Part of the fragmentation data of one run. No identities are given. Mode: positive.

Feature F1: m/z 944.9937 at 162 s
strong (>30%): 945.0031 613.2004
medium (5-30%): 554.8912 316.9527 713.4847 780.9052 879.7334 825.0169 747.7501 301.0756 561.8207 735.6648 681.2778

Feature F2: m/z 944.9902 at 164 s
strong (>30%): 944.9996
medium (5-30%): 750.3914 804.8044 748.8063 854.9261 802.8814 636.0953 322.1734 825.7690 526.9884 809.8674 778.0096 674.7835 557.8972 809.9971

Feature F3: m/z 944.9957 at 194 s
strong (>30%): 945.0093 686.3116 134.0174 827.7097 731.0305 291.2275 705.6599 710.1819 538.6992
medium (5-30%): 418.9263 812.0840 529.8808 801.9595 718.9600 732.6057 647.7182 688.2797 616.7914

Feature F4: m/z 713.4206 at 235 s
strong (>30%): 216.1233
medium (5-30%): 713.4295 298.2017 242.1456 285.1774 556.2224 499.3398 299.2069 271.1713 615.1830 484.9026 289.1519 217.1176 255.1560 481.9035 534.7322 284.1172 263.1319 123.1156 599.4061 484.2470 370.2040 498.9253 544.8445
weak (<5%): 711.2269 370.9597 525.3178 287.1309 407.0608 420.9949 539.3415 258.0367 261.9494 350.0700 181.0811 210.8967

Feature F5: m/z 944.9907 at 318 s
strong (>30%): 292.0973 646.0810 386.0690 936.9980 853.4241 886.5190 221.1557 275.0933 120.0808 584.9045 385.8919 710.9300 86.1023 437.1815 477.9330 531.1431 640.8441 761.9284 310.1182 187.0258 708.1645 448.6764 643.2744 358.1747 641.0425 664.0676 735.3959 242.1466 689.2141 110.0704 465.1817 579.2564 652.5601

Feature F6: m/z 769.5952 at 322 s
strong (>30%): 184.0736
medium (5-30%): 341.3021 627.5482 767.9242 101.0781 212.2186 240.1314 405.2490 294.1346 712.1390 671.4167 211.1064 243.0650 767.1550 207.1249 367.0704 393.1631 463.7214 513.1940 750.4175 209.0881 361.1414 265.2765 406.2133 423.2061 679.3779 693.2675 707.4142 295.2124 319.1406 311.1921 605.9393 628.5159 146.9831 264.2650 300.1796

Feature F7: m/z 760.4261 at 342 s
strong (>30%): 184.0730 758.5645
medium (5-30%): 204.0867 520.5086 366.1450 521.5063 274.0853 138.0556 185.0751
weak (<5%): 264.2705 168.0688 711.9774 275.0989 217.1407 419.1244 577.5084 742.6327 578.5245 367.1513 703.2092 437.1923 455.2324 276.0983 528.1957 144.0647 619.8147 715.1272 84.0818 339.1329 418.7119

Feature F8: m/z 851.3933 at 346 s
strong (>30%): 437.1942 808.0001
medium (5-30%): 438.1969 184.0720 732.9143 86.0956 733.4047 629.5414 113.0730 736.0594 243.1315 293.1227 685.7294 842.2631 415.2302 202.0728 485.0421 437.8680 713.4247 519.7860 136.0754 593.7399 366.1497 519.7462 569.1160 110.0748 313.2388 484.2927 804.3012 129.1020 321.0829 509.2700 524.3412 822.6924 234.1179 339.2914

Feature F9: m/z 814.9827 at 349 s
strong (>30%): 184.0715
medium (5-30%): 437.1888 292.1025 812.5347 366.1413 274.0901 168.0614 657.2327 630.6284 455.1754 696.4548 812.5918 631.6276 630.5825 256.0782 539.2647 694.3799 397.1889 438.1934 595.3837 627.5330 629.5535 453.1638 614.0195 224.1178 279.1678 795.6234 811.6382 256.0985 663.3524
weak (<5%): 355.7103 579.1286 443.2434 249.1558 683.3617 811.5894

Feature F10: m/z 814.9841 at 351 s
strong (>30%): 184.0731 274.0929
medium (5-30%): 185.0758 437.1897 366.1427 292.1058 207.9977 627.5419 275.0860 204.0886 629.5436 812.6199 812.6589 812.5366 631.6245 733.8367 630.6156 168.0645 187.0857 123.0908
weak (<5%): 628.5511 581.7599 555.6271 342.3201 186.0843 438.2076 509.2218 657.2443 678.1473 703.0063 704.0795 474.2265 483.2495 695.1725 609.5878 137.0805

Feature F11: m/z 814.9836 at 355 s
strong (>30%): 184.0728
medium (5-30%): 812.5407 437.1958 366.1420 629.5614 185.0759 627.5385 274.0930 438.2011 275.0900 631.6168 812.6080 293.1139
weak (<5%): 550.3371 751.4861 630.5526 812.0466 423.2407 292.1020 386.1470 439.1929 792.6682 732.6446 697.9203 138.0519 658.2341 467.5548 779.2835 550.2614 657.2730 734.9743 186.0773 217.0757 628.5359 400.1977 671.4210

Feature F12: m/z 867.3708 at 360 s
strong (>30%): 453.1643
medium (5-30%): 454.1692 605.5431 437.1928 603.5331 455.1658 604.5427 265.2667 522.5106
weak (<5%): 521.5013 136.0736 415.1987 456.1626 540.5288 453.2298 264.2827 120.0828

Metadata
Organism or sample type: Homo sapiens
Acquired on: maXis
Preparation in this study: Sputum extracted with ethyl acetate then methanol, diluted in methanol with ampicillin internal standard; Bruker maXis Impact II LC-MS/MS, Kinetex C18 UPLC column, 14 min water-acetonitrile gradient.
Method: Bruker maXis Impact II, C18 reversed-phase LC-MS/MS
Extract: ethyl acetate and methanol
Clinical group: cystic fibrosis
Material: sputum
Data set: Longitudinal CF Sputum Samples
